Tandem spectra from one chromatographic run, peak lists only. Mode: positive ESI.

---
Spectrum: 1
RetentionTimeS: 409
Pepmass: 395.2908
mz_values: [140.143, 165.089, 193.084, 263.163, 277.177, 279.157, 319.184, 321.202, 335.219, 337.198, 377.260, 378.266]
intensity_values: [29, 22, 20, 24, 35, 51, 44, 38, 43, 21, 38, 1000]

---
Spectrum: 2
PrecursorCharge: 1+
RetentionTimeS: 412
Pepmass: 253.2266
mz_values: [111.029, 113.044, 123.013, 135.011, 148.969, 151.040, 153.096, 161.112, 163.059, 164.019, 165.989, 167.111, 175.099, 176.989, 179.189, 191.150, 193.052, 195.012, 197.068, 206.151, 207.131, 211.036, 217.103, 219.091, 225.131, 235.132, 236.060, 253.226]
intensity_values: [32, 41, 111, 33, 93, 32, 34, 30, 35, 42, 41, 58, 44, 32, 30, 34, 103, 126, 67, 40, 77, 87, 227, 97, 190, 1000, 50, 34]

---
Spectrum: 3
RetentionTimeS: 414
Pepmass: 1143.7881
mz_values: [705.543, 834.496, 861.103, 878.756, 913.753, 924.437, 937.716, 1012.542, 1024.195, 1029.516, 1041.517, 1043.786, 1045.961, 1056.642, 1061.930, 1082.370, 1086.539, 1100.201, 1126.197]
intensity_values: [330, 154, 212, 242, 52, 95, 125, 171, 107, 92, 196, 165, 509, 282, 74, 94, 125, 116, 1000]

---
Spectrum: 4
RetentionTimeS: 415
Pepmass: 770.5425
mz_values: [394.153, 395.268, 398.380, 465.441, 466.272, 486.346, 487.515, 504.266, 547.848, 563.697, 571.597, 599.197, 608.802, 611.066, 620.666, 629.534, 654.195, 674.482, 692.429, 693.367, 699.438, 713.192, 726.023, 727.501, 735.103, 743.451, 752.735, 753.649]
intensity_values: [312, 1000, 98, 140, 170, 149, 194, 114, 85, 362, 155, 86, 139, 80, 125, 196, 73, 176, 90, 156, 107, 275, 354, 95, 301, 81, 511, 603]

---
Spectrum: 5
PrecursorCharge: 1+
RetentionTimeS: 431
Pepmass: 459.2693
mz_values: [197.100, 253.313, 255.240, 267.121, 297.232, 309.263, 310.305, 311.225, 313.226, 327.315, 329.282, 360.319, 369.389, 371.435, 377.405, 383.402, 385.386, 387.309, 399.300, 400.400, 401.369, 403.229, 404.132, 423.389, 424.188, 427.315, 441.305, 442.300]
intensity_values: [47, 80, 98, 58, 45, 295, 130, 65, 51, 55, 166, 152, 54, 93, 195, 110, 55, 74, 86, 59, 235, 1000, 52, 46, 56, 82, 354, 249]

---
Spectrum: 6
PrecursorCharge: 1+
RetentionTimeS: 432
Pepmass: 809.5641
mz_values: [131.053, 213.170, 292.910, 302.053, 310.195, 343.161, 406.413, 424.770, 432.179, 433.186, 434.174, 460.350, 485.224]
intensity_values: [73, 52, 75, 63, 75, 62, 75, 62, 105, 150, 1000, 79, 56]

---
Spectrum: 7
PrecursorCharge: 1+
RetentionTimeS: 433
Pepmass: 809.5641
mz_values: [208.035, 376.301, 432.281, 433.327, 434.199, 435.420, 490.197, 545.262, 603.641, 610.916, 615.654, 624.628, 625.968, 668.047, 677.273, 705.617, 711.693, 715.767, 723.641, 725.361, 728.190, 749.523, 750.805, 766.463, 768.153, 774.566, 780.806, 791.682]
intensity_values: [85, 46, 111, 161, 1000, 38, 30, 25, 108, 31, 29, 98, 51, 31, 47, 64, 25, 30, 116, 84, 40, 86, 100, 43, 25, 26, 26, 76]

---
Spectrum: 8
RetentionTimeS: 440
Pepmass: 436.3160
mz_values: [199.066, 224.182, 264.123, 277.248, 304.136, 306.254, 322.278, 323.264, 324.861, 333.085, 334.161, 335.201, 354.755, 376.215, 377.243, 378.348, 379.224, 391.424, 392.174, 394.234, 394.993, 395.859, 400.173, 401.239, 404.271, 418.276, 419.270, 427.274]
intensity_values: [47, 43, 45, 118, 62, 48, 66, 106, 83, 37, 95, 37, 47, 255, 1000, 382, 174, 124, 39, 90, 39, 42, 90, 47, 76, 604, 640, 36]

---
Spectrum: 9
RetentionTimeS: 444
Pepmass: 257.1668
mz_values: [102.118, 109.026, 139.015, 155.062, 173.107, 175.094, 179.129, 182.154, 183.063, 184.133, 185.086, 187.066, 197.140, 199.170, 201.072, 201.869, 203.187, 211.178, 213.142, 214.205, 215.183, 215.980, 221.254, 222.119, 229.130, 237.272, 239.117, 240.149]
intensity_values: [37, 28, 35, 157, 31, 143, 40, 116, 272, 32, 39, 35, 186, 89, 147, 38, 31, 54, 120, 65, 174, 136, 148, 38, 306, 48, 1000, 156]

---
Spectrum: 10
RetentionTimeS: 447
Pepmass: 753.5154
mz_values: [152.032, 191.059, 208.079, 215.119, 240.942, 312.309, 376.259, 377.262, 378.265, 653.751]
intensity_values: [21, 20, 20, 21, 21, 21, 528, 1000, 604, 21]

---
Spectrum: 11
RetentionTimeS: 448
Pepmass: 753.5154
mz_values: [376.290, 377.256, 378.256]
intensity_values: [587, 1000, 603]

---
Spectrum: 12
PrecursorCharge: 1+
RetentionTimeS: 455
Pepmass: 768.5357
mz_values: [349.280, 376.380, 393.301, 394.114, 397.176, 493.272, 495.323, 503.376, 544.196, 591.150, 612.011, 648.646, 670.598, 679.513, 683.140, 692.769, 693.604, 708.606, 727.021, 728.824, 750.151, 751.540, 752.635]
intensity_values: [43, 812, 808, 51, 47, 29, 21, 49, 78, 32, 21, 60, 68, 38, 64, 72, 51, 62, 28, 70, 122, 1000, 74]

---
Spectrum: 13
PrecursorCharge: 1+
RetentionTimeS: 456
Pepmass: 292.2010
mz_values: [125.111, 126.008, 148.980, 192.145, 208.254, 209.050, 210.071, 218.196, 219.111, 232.203, 236.060, 239.142, 246.184, 273.252, 274.156, 275.211]
intensity_values: [22, 27, 31, 22, 23, 1000, 416, 121, 141, 31, 34, 22, 35, 34, 310, 275]

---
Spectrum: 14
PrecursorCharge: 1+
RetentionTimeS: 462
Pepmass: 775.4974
mz_values: [398.241, 399.244, 400.247]
intensity_values: [605, 1000, 565]

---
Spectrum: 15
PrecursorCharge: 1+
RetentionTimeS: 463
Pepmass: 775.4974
mz_values: [398.252, 399.252, 400.256]
intensity_values: [580, 1000, 589]

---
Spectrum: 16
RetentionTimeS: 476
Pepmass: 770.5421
mz_values: [207.958, 363.432, 376.344, 377.345, 394.395, 395.328, 407.432, 467.430, 469.333, 486.236, 487.478, 613.369, 629.872, 670.091, 672.598, 685.696, 697.504, 711.043, 711.876, 713.524, 718.025, 726.357, 727.264, 732.340, 740.726, 742.853, 752.893, 753.700]
intensity_values: [88, 144, 219, 73, 272, 294, 73, 76, 101, 85, 97, 101, 101, 110, 129, 263, 158, 308, 98, 103, 108, 107, 144, 118, 73, 121, 1000, 346]

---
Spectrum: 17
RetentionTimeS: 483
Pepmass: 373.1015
mz_values: [139.101, 149.060, 167.075, 197.147, 203.183, 225.093, 233.107, 239.157, 253.217, 255.316, 257.299, 288.254, 299.288, 301.275, 313.211, 315.257, 316.253, 317.164, 325.328, 327.172, 328.348, 329.274, 332.076, 337.307, 341.356, 345.329, 355.118, 356.234]
intensity_values: [100, 52, 106, 207, 56, 220, 68, 79, 65, 113, 68, 135, 98, 77, 607, 222, 164, 164, 70, 117, 60, 112, 78, 60, 197, 85, 1000, 656]

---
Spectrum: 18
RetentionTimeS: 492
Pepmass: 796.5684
mz_values: [277.034, 361.332, 363.449, 398.309, 399.287, 421.259, 472.359, 503.437, 513.434, 570.430, 590.681, 593.851, 611.700, 632.374, 647.428, 650.698, 678.032, 684.452, 691.411, 698.760, 715.601, 721.197, 739.106, 752.188, 765.766, 766.815, 778.861, 779.634]
intensity_values: [325, 1000, 188, 886, 574, 675, 322, 219, 401, 253, 229, 226, 594, 398, 169, 251, 177, 305, 200, 362, 179, 169, 406, 255, 655, 541, 959, 702]

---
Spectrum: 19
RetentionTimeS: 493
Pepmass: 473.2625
mz_values: [97.131, 97.972, 195.035, 253.082, 267.096, 275.253, 277.144, 279.239, 315.364, 323.261, 331.226, 353.092, 357.078, 374.349, 376.348, 385.131, 391.197, 397.145, 410.267, 413.141, 415.355, 417.365, 427.771, 436.179, 437.312, 455.246, 456.205, 464.867]
intensity_values: [247, 138, 127, 113, 84, 97, 91, 157, 130, 86, 111, 150, 104, 288, 385, 106, 212, 117, 112, 593, 156, 512, 136, 84, 194, 772, 1000, 183]

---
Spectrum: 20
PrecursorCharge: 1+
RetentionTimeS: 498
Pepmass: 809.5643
mz_values: [398.381, 399.433, 400.280, 432.373, 433.356, 434.275, 435.445, 625.668, 712.774, 725.025, 779.105, 791.800, 792.540, 799.224, 800.846]
intensity_values: [45, 28, 26, 103, 156, 1000, 30, 30, 31, 27, 25, 39, 22, 24, 36]

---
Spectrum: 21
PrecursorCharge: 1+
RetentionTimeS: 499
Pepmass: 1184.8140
mz_values: [580.173, 660.003, 768.718, 805.683, 841.025, 873.543, 886.010, 901.963, 942.731, 947.336, 1054.596, 1098.591, 1099.335, 1100.602, 1105.867, 1113.854, 1120.216, 1122.471, 1123.682, 1124.408, 1126.620, 1139.729, 1142.864, 1154.794, 1160.479, 1176.619]
intensity_values: [166, 224, 38, 122, 163, 150, 74, 454, 45, 87, 120, 371, 502, 176, 1000, 299, 372, 149, 363, 133, 239, 65, 316, 291, 192, 294]

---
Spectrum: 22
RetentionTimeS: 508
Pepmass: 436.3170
mz_values: [265.168, 267.224, 279.169, 306.202, 315.391, 319.391, 323.100, 324.940, 332.216, 337.314, 338.337, 353.289, 355.055, 360.113, 376.357, 377.414, 378.318, 379.288, 380.340, 391.344, 393.184, 398.025, 404.440, 406.339, 417.719, 418.422, 419.287, 427.686]
intensity_values: [85, 62, 49, 56, 50, 49, 57, 79, 109, 75, 66, 51, 91, 56, 327, 1000, 302, 96, 76, 586, 96, 49, 96, 53, 89, 361, 361, 134]

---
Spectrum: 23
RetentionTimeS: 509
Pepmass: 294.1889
mz_values: [133.041, 163.116, 180.149, 181.042, 182.147, 189.126, 196.149, 203.250, 209.072, 210.088, 211.166, 221.192, 234.243, 236.192, 237.105, 238.020, 244.193, 248.191, 252.173, 252.927, 257.244, 258.179, 259.128, 262.294, 266.207, 275.283, 276.178, 277.218]
intensity_values: [29, 36, 58, 52, 44, 27, 35, 66, 538, 487, 40, 120, 60, 115, 66, 48, 41, 51, 71, 27, 38, 51, 73, 31, 76, 181, 1000, 563]

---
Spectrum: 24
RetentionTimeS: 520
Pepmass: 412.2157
mz_values: [326.152, 327.370, 328.170, 329.149, 337.196, 338.139, 339.294, 351.279, 352.360, 354.270, 393.240, 394.214, 395.188]
intensity_values: [107, 110, 249, 373, 199, 356, 83, 102, 164, 93, 313, 1000, 500]

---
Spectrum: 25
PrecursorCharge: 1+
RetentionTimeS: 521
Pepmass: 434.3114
mz_values: [141.932, 168.870, 172.958, 179.853, 223.913, 280.024, 302.379, 307.709, 350.242, 376.259, 416.290, 434.313]
intensity_values: [21, 23, 26, 21, 22, 22, 24, 27, 88, 1000, 131, 276]

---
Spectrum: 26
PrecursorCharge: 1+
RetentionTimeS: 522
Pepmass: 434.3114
mz_values: [98.904, 276.182, 280.010, 323.063, 332.406, 333.321, 350.385, 352.401, 373.896, 375.381, 376.342, 377.364, 398.349, 399.316, 416.368, 417.442]
intensity_values: [28, 20, 20, 39, 22, 34, 40, 23, 23, 39, 1000, 21, 31, 22, 564, 107]

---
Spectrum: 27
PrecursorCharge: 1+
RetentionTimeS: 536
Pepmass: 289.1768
mz_values: [88.024, 106.033, 106.974, 135.082, 148.965, 151.065, 163.181, 167.105, 177.071, 187.123, 188.992, 205.192, 213.202, 214.083, 215.077, 217.214, 219.102, 227.159, 229.187, 231.121, 233.148, 243.153, 245.233, 247.185, 253.280, 261.171, 271.122, 272.185]
intensity_values: [85, 284, 85, 57, 271, 47, 40, 90, 35, 52, 49, 46, 38, 38, 87, 58, 42, 146, 93, 121, 135, 143, 100, 97, 85, 314, 1000, 86]

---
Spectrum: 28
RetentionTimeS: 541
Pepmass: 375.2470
mz_values: [209.056, 275.093, 292.197, 293.193, 302.193, 357.412, 358.290]
intensity_values: [140, 27, 72, 1000, 537, 74, 700]

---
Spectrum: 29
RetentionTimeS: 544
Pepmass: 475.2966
mz_values: [100.112, 307.109, 363.172, 376.259]
intensity_values: [521, 51, 168, 1000]

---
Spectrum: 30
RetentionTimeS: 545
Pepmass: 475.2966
mz_values: [363.147, 376.266, 419.197]
intensity_values: [119, 1000, 835]

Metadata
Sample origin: Homo sapiens
Mass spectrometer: LTQ Orbitrap Velos
Method: lipidomics, positive mode
Time: 0 hours
Material: Calu-3 2B4 cells
Treatment: icMERS-CoV infection
Dataset: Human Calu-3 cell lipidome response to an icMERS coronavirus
